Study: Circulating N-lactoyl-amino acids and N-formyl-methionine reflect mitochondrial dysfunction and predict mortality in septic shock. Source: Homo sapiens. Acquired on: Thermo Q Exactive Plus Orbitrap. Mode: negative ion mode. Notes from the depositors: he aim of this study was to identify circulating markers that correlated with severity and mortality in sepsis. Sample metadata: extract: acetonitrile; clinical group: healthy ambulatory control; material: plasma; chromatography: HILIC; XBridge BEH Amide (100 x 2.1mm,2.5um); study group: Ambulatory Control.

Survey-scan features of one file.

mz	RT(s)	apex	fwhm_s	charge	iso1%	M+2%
144.045	192	1.8e5	9	-	-	-
212.839	192	1.7e5	11	-	-	-
371.105	192	1.6e5	14	-	-	-
178.131	192	1.4e5	12	-	-	-
328.757	192	1.4e5	11	-	-	-
398.104	192	1.1e5	12	-	-	-
159.030	192	1.1e5	17	-	-	-
258.992	192	9.9e4	12	-	-	-
251.004	192	9.5e4	13	-	-	-
217.012	192	8.2e4	12	-	-	-
281.194	192	8.2e4	8	-	-	-
295.994	192	8.2e4	9	-	-	-
168.034	192	8.1e4	11	-	-	-
186.077	192	8.1e4	13	-	-	-
82.030	192	7.5e4	11	-	-	-
484.284	192	7.5e4	9	-	-	-
246.044	192	7.4e4	8	-	-	-
342.734	192	7.4e4	11	-	-	-
224.819	192	7.3e4	11	-	-	-
465.249	192	6.5e4	14	-	-	-
87.020	192	6.2e4	32	-	-	-
182.032	192	6.2e4	14	-	-	-
386.716	192	6.1e4	8	-	-	-
194.906	192	6.0e4	14	-	-	-
202.072	192	6.0e4	9	-	-	-
70.261	192	5.5e4	6	-	-	-
198.077	192	5.1e4	12	-	-	-
277.096	192	4.8e4	13	-	-	-
400.101	192	4.4e4	9	-	-	-
189.004	192	4.3e4	14	-	-	-
442.142	192	4.0e4	13	-	-	-
158.871	192	3.9e4	8	-	-	-
388.712	192	3.7e4	5	-	-	-
99.009	193	5.8e5	14	-	-	-
149.045	193	5.1e5	12	-	-	-
108.902	193	4.9e5	15	-	-	-
245.026	193	3.3e5	8	-	-	-
135.895	193	3.1e5	15	-	-	-
98.967	193	3.1e5	12	-	-	-
208.845	193	3.1e5	11	-	-	-
145.014	193	2.7e5	15	-	-	-
257.151	193	2.0e5	12	-	-	-
284.775	193	1.9e5	12	-	-	-
282.033	193	1.6e5	8	-	-	-
383.013	193	1.5e5	7	-	-	-
191.029	193	1.4e5	11	-	-	-
170.997	193	1.3e5	11	-	-	-
173.057	193	1.1e5	12	-	-	-
166.861	193	1.0e5	11	-	-	-
112.047	193	9.3e4	7	-	-	-
122.976	193	9.1e4	12	-	-	-
344.731	193	8.3e4	9	-	-	-
280.881	193	7.9e4	8	-	-	-
245.012	193	7.7e4	12	-	-	-
83.014	193	7.6e4	13	-	-	-
222.077	193	7.6e4	11	-	-	-
301.051	193	7.5e4	11	-	-	-
216.088	193	7.2e4	11	-	-	-
135.971	193	6.9e4	24	-	-	-
324.762	193	6.8e4	11	-	-	-
204.030	193	6.4e4	11	-	-	-
288.769	193	6.2e4	11	-	-	-
228.813	193	5.5e4	8	-	-	-
211.061	193	5.3e4	11	-	-	-
245.139	193	4.9e4	12	-	-	-
294.179	193	4.7e4	17	-	-	-
259.130	193	4.4e4	13	-	-	-
199.007	193	4.3e4	13	-	-	-
313.120	193	4.0e4	7	-	-	-
71.014	195	7.0e5	14	-	-	-
268.801	195	5.0e5	12	-	-	-
279.052	195	3.4e5	11	-	-	-
270.798	195	3.4e5	11	-	-	-
266.804	195	3.3e5	11	-	-	-
210.842	195	3.1e5	12	-	-	-
265.061	195	3.0e5	11	-	-	-
162.843	195	1.7e5	14	-	-	-
257.078	195	1.6e5	9	-	-	-
179.048	195	1.6e5	8	-	-	-
286.772	195	1.5e5	11	-	-	-
164.840	195	1.4e5	15	-	-	-
200.056	195	1.3e5	9	-	-	-
247.022	195	1.3e5	6	-	-	-
261.008	195	1.2e5	13	-	-	-
282.778	195	1.2e5	12	-	-	-
275.037	195	1.1e5	13	-	-	-
272.796	195	1.0e5	12	-	-	-
433.236	195	1.0e5	12	-	-	-
329.152	195	9.7e4	11	-	-	-
431.229	195	8.5e4	9	-	-	-
140.035	195	8.1e4	11	-	-	-
387.166	195	7.6e4	8	-	-	-
384.719	195	7.6e4	9	-	-	-
257.176	195	7.4e4	8	-	-	-
123.902	195	7.1e4	15	-	-	-
236.057	195	7.1e4	11	-	-	-
342.078	195	7.1e4	12	-	-	-
166.835	195	6.7e4	12	-	-	-
259.027	195	5.9e4	9	-	-	-
132.045	195	5.7e4	9	-	-	-
77.040	195	5.4e4	9	-	-	-
442.677	195	5.4e4	8	-	-	-
402.689	195	5.1e4	11	-	-	-
277.033	195	5.0e4	15	-	-	-
327.067	195	5.0e4	12	-	-	-
379.197	195	4.8e4	13	-	-	-
265.070	195	4.7e4	7	-	-	-
400.692	195	4.5e4	11	-	-	-
163.025	195	4.4e4	11	-	-	-
476.182	195	4.2e4	6	-	-	-
119.050	195	4.0e4	12	-	-	-
221.970	195	3.8e4	13	-	-	-
495.297	195	3.8e4	18	-	-	-
224.093	195	3.5e4	11	-	-	-
503.323	195	3.4e4	6	-	-	-
200.998	195	2.9e4	8	-	-	-
279.099	196	5.9e5	12	1	16	-
176.039	196	5.8e5	14	-	-	-
488.193	196	4.6e5	12	1	29	-
315.042	196	4.1e5	15	-	-	-
220.971	196	4.0e5	14	-	-	-
193.062	196	3.2e5	11	-	-	-
210.932	196	2.8e5	14	-	-	-
219.037	196	2.3e5	12	-	-	-
113.049	196	2.3e5	9	-	-	-
343.995	196	2.2e5	13	-	-	-
115.004	196	2.0e5	17	-	-	-
217.027	196	1.9e5	11	-	-	-
188.093	196	1.9e5	12	-	-	-
93.010	196	1.8e5	135	-	-	-
158.939	196	1.7e5	14	-	-	-
195.051	196	1.6e5	15	-	-	-
222.968	196	1.5e5	13	-	-	-
326.759	196	1.5e5	11	-	-	-
267.109	196	1.4e5	11	-	-	-
195.103	196	1.3e5	13	-	-	-
167.002	196	1.2e5	22	-	-	-
291.084	196	1.1e5	13	-	-	-
261.088	196	1.1e5	7	-	-	-
271.041	196	1.0e5	12	-	-	-
169.834	196	9.8e4	13	-	-	-
137.892	196	9.7e4	15	-	-	-
292.071	196	9.6e4	8	-	-	-
199.001	196	9.5e4	12	-	-	-
302.066	196	9.2e4	11	-	-	-
129.025	196	9.0e4	11	-	-	-
262.060	196	8.5e4	9	-	-	-
267.135	196	8.1e4	9	-	-	-
300.068	196	7.3e4	13	-	-	-
231.028	196	7.1e4	13	-	-	-
330.754	196	7.1e4	7	-	-	-
317.160	196	7.1e4	13	-	-	-
90.010	196	7.0e4	61	-	-	-
273.057	196	6.8e4	11	-	-	-
190.933	196	6.6e4	14	-	-	-
128.971	196	6.4e4	11	-	-	-
291.075	196	6.1e4	9	-	-	-
110.036	196	6.1e4	15	-	-	-
385.010	196	5.8e4	6	-	-	-
232.976	196	5.6e4	14	-	-	-
186.041	196	5.4e4	8	-	-	-
303.068	196	5.1e4	9	-	-	-
249.088	196	5.0e4	9	-	-	-
241.031	196	4.6e4	6	-	-	-
340.737	196	4.5e4	9	-	-	-
219.024	196	4.4e4	11	-	-	-
92.899	196	4.4e4	15	-	-	-
246.099	196	4.3e4	14	-	-	-
243.046	196	4.3e4	6	-	-	-
132.954	196	4.2e4	12	-	-	-
443.257	196	4.0e4	17	-	-	-
154.062	196	3.8e4	12	-	-	-
248.096	196	3.6e4	9	-	-	-
245.061	197	5.5e5	8	1	10	-
190.054	197	2.9e5	14	-	-	-
293.176	197	1.9e5	15	-	-	-
197.046	197	1.5e5	11	-	-	-
163.040	197	1.3e5	14	-	-	-
172.098	197	1.0e5	15	-	-	-
149.025	197	9.5e4	9	-	-	-
220.062	197	9.1e4	11	-	-	-
209.934	197	8.0e4	13	-	-	-
180.067	197	7.6e4	11	-	-	-
281.061	197	6.1e4	7	-	-	-
257.043	197	6.1e4	12	-	-	-
243.028	197	5.4e4	11	-	-	-
135.012	197	5.4e4	21	-	-	-
515.286	197	5.2e4	8	-	-	-
275.982	197	5.1e4	13	-	-	-
273.007	197	4.8e4	8	-	-	-
334.118	197	4.3e4	5	-	-	-
476.156	197	4.1e4	12	-	-	-
240.028	197	3.8e4	9	-	-	-
217.016	197	3.5e4	12	-	-	-
182.082	197	3.3e4	8	-	-	-
107.025	197	3.1e4	11	-	-	-
208.935	198	6.8e5	14	-	-	-
166.984	198	1.2e5	14	-	-	-
132.900	198	1.1e5	17	-	-	-
132.868	198	1.1e5	42	-	-	-
175.001	198	7.5e4	9	-	-	-
156.067	198	6.6e4	44	-	-	-
250.982	198	6.3e4	13	-	-	-
202.032	198	6.0e4	6	-	-	-
94.922	198	2.9e4	17	-	-	-
164.058	199	5.8e5	10	1	5	-
252.942	199	5.7e5	44	-	-	-
276.978	199	2.5e5	11	-	-	-
312.909	199	2.4e5	18	1	24	50
195.811	199	1.6e5	14	-	-	-
200.035	199	1.3e5	7	-	-	-
199.805	199	1.3e5	8	-	-	-
278.975	199	1.1e5	12	-	-	-
329.923	199	1.1e5	16	-	-	-
277.090	199	8.4e4	10	-	-	-
236.928	199	5.7e4	37	-	-	-
381.050	199	4.4e4	11	-	-	-
330.919	201	5.7e5	16	1	23	41
258.921	201	3.1e5	26	-	-	-
197.808	201	2.0e5	13	-	-	-
253.942	201	1.0e5	43	-	-	-
214.997	201	9.2e4	16	-	-	-
346.092	201	6.8e4	7	-	-	-
259.921	201	6.5e4	20	-	-	-
367.055	201	5.2e4	7	-	-	-
311.912	201	4.9e4	17	-	-	-
310.116	201	4.7e4	7	-	-	-
300.968	201	4.1e4	25	-	-	-
277.978	201	3.9e4	8	-	-	-
216.993	201	3.3e4	15	-	-	-
276.932	202	1.2e5	25	-	-	-
253.020	202	9.4e4	18	-	-	-
172.958	202	7.3e4	24	-	-	-
257.925	202	6.9e4	27	-	-	-
250.945	202	3.8e4	16	-	-	-
260.918	202	3.4e4	21	-	-	-
187.019	203	5.4e4	16	-	-	-
385.029	203	3.7e4	9	-	-	-
158.119	204	6.3e4	9	-	-	-
245.078	205	2.0e5	10	-	-	-
185.022	207	1.6e5	15	-	-	-
197.032	207	1.5e5	8	-	-	-
305.055	208	5.3e5	9	1	10	31
114.031	208	3.3e5	9	-	-	-
193.013	208	2.1e5	9	-	-	-
97.005	208	2.1e5	9	-	-	-
195.010	208	6.8e4	9	-	-	-
158.034	208	4.4e4	9	-	-	-
140.010	208	3.0e4	9	-	-	-
137.036	209	1.1e5	13	-	-	-
217.062	209	8.0e4	19	-	-	-
293.055	209	5.2e4	9	-	-	-
162.042	209	3.8e4	9	-	-	-
248.024	211	2.8e4	14	-	-	-
619.289	212	2.7e5	6	1	32	-
621.305	212	6.4e4	5	-	-	-
232.925	212	5.7e4	23	-	-	-
162.839	213	3.0e5	21	-	-	-
160.842	213	2.9e5	22	-	-	-
215.015	213	1.9e5	9	-	-	-
597.305	213	1.8e5	5	1	28	-
217.012	213	9.0e4	10	-	-	-
599.321	213	7.6e4	6	-	-	-
332.077	213	3.4e4	9	-	-	-
271.059	213	3.0e4	6	-	-	-
595.289	214	2.2e5	6	1	31	-
199.954	214	1.4e5	31	1	13	-
840.003	214	3.2e4	15	-	-	-
180.053	216	6.8e4	9	-	-	-
287.091	216	4.0e4	8	-	-	-
515.286	216	3.9e4	6	-	-	-
197.958	217	2.6e5	31	-	-	-
183.052	217	1.8e5	11	-	-	-
262.621	217	7.1e4	6	-	-	-
195.114	217	5.1e4	9	-	-	-
267.035	217	4.3e4	21	-	-	-
243.135	218	4.9e5	6	1	12	-
232.976	218	7.3e4	5	-	-	-
138.988	218	5.5e4	29	-	-	-
100.946	218	4.2e4	13	-	-	-
329.483	218	3.6e4	20	-	-	-
301.932	218	3.1e4	15	-	-	-
162.839	219	6.1e5	6	-	-	-
160.842	219	5.9e5	6	-	-	-
197.808	219	4.0e5	5	-	-	-
139.985	219	2.6e5	9	-	-	-
199.805	219	1.8e5	8	-	-	-
263.628	219	1.8e5	6	2	26	-
195.976	219	1.7e5	30	-	-	-
197.973	219	9.8e4	20	-	-	-
125.946	219	9.8e4	27	-	-	-
528.264	219	9.8e4	5	-	-	-
167.035	219	9.4e4	10	-	-	-
242.961	219	9.1e4	15	-	-	-
200.951	219	8.4e4	31	-	-	-
252.088	219	8.2e4	7	-	-	-
302.928	219	6.4e4	21	-	-	-
286.912	219	6.2e4	5	-	-	-
280.993	219	6.1e4	6	-	-	-
350.088	219	5.4e4	6	-	-	-
282.991	219	5.3e4	7	-	-	-
91.967	219	4.1e4	25	-	-	-
280.236	219	4.0e4	19	-	-	-
258.976	219	3.7e4	15	-	-	-
316.970	219	3.6e4	6	-	-	-
498.991	219	3.6e4	14	-	-	-
127.943	219	3.2e4	23	-	-	-
98.036	219	3.1e4	5	-	-	-
70.946	221	6.5e5	25	-	-	-
142.973	221	3.7e5	27	-	-	-
127.015	221	2.3e5	23	-	-	-
89.970	221	2.1e5	24	-	-	-
72.993	221	1.8e5	49	-	-	-
74.940	221	1.6e5	20	-	-	-
112.015	221	1.3e5	20	-	-	-
290.776	221	9.2e4	16	-	-	-
233.045	221	7.1e4	14	-	-	-
106.923	221	7.1e4	25	-	-	-
108.920	221	6.3e4	26	-	-	-
694.667	221	4.3e4	6	-	-	-
318.968	221	3.9e4	6	-	-	-
291.210	221	3.7e4	10	-	-	-
138.056	221	3.4e4	15	-	-	-
134.013	221	3.4e4	5	-	-	-
156.030	221	3.2e4	10	-	-	-
297.244	221	3.0e4	30	-	-	-
72.943	222	6.4e5	26	-	-	-
131.035	222	4.8e5	15	-	-	-
299.081	222	4.7e5	7	1	16	37
140.976	222	4.2e5	26	-	-	-
128.035	222	3.9e5	14	-	-	-
288.779	222	3.2e5	18	-	-	-
87.973	222	3.1e5	29	-	-	-
150.056	222	1.9e5	6	-	-	-
264.101	222	1.9e5	6	-	-	-
159.066	222	1.8e5	12	-	-	-
119.045	222	1.8e5	15	-	-	-
127.051	222	1.6e5	7	-	-	-
193.979	222	1.5e5	24	-	-	-
302.115	222	1.4e5	6	-	-	-
168.030	222	1.4e5	6	-	-	-
123.949	222	9.2e4	27	-	-	-
311.078	222	9.0e4	5	-	-	-
123.048	222	8.1e4	16	-	-	-
196.843	222	6.3e4	30	-	-	-
126.056	222	5.9e4	24	-	-	-
203.050	222	5.8e4	7	-	-	-
121.033	222	5.6e4	7	-	-	-
509.239	222	4.8e4	11	-	-	-
140.047	222	4.4e4	29	-	-	-
133.014	222	4.2e4	36	-	-	-
198.840	222	4.1e4	16	-	-	-
836.674	222	3.6e4	24	-	-	-
94.995	222	3.4e4	12	-	-	-
696.663	222	3.0e4	13	-	-	-
112.999	223	5.2e5	14	1	9	7
144.067	223	4.8e5	6	-	-	-
116.035	223	4.2e5	15	-	-	-
166.018	223	3.8e5	6	-	-	-
307.048	223	3.7e5	6	2	31	-
145.051	223	3.3e5	12	-	-	-
283.083	223	3.1e5	5	-	-	-
261.008	223	3.0e5	6	-	-	-
245.013	223	2.6e5	6	-	-	-
126.031	223	2.4e5	19	-	-	-
279.233	223	2.3e5	17	-	-	-
105.019	223	2.2e5	15	-	-	-
173.082	223	1.7e5	14	-	-	-
196.029	223	1.6e5	7	-	-	-
130.051	223	1.5e5	17	-	-	-
222.077	223	1.5e5	6	-	-	-
615.103	223	1.4e5	6	-	-	-
187.098	223	1.4e5	15	-	-	-
257.176	223	1.3e5	7	-	-	-
143.035	223	1.3e5	12	-	-	-
167.066	223	1.3e5	9	-	-	-
108.030	223	1.2e5	11	-	-	-
99.926	223	1.0e5	31	-	-	-
201.113	223	9.1e4	9	-	-	-
242.997	223	7.6e4	6	-	-	-
359.135	223	7.1e4	9	-	-	-
411.203	223	6.2e4	5	-	-	-
141.031	223	6.1e4	38	-	-	-
153.019	223	5.6e4	12	-	-	-
171.066	223	5.1e4	38	-	-	-
134.865	223	5.1e4	51	-	-	-
185.082	223	5.0e4	28	-	-	-
338.174	223	4.2e4	5	-	-	-
120.049	223	4.2e4	10	-	-	-
121.044	223	4.1e4	9	-	-	-
232.020	223	3.9e4	7	-	-	-
303.233	223	3.8e4	16	-	-	-
123.009	223	3.2e4	25	-	-	-
214.077	224	7.4e5	5	-	-	-
129.056	224	6.2e5	29	1	9	-
105.053	224	5.8e5	6	-	-	-
142.051	224	5.7e5	9	1	11	-
220.115	224	5.6e5	4	-	-	-
167.046	224	4.8e5	5	-	-	-
151.007	224	4.4e5	5	-	-	-
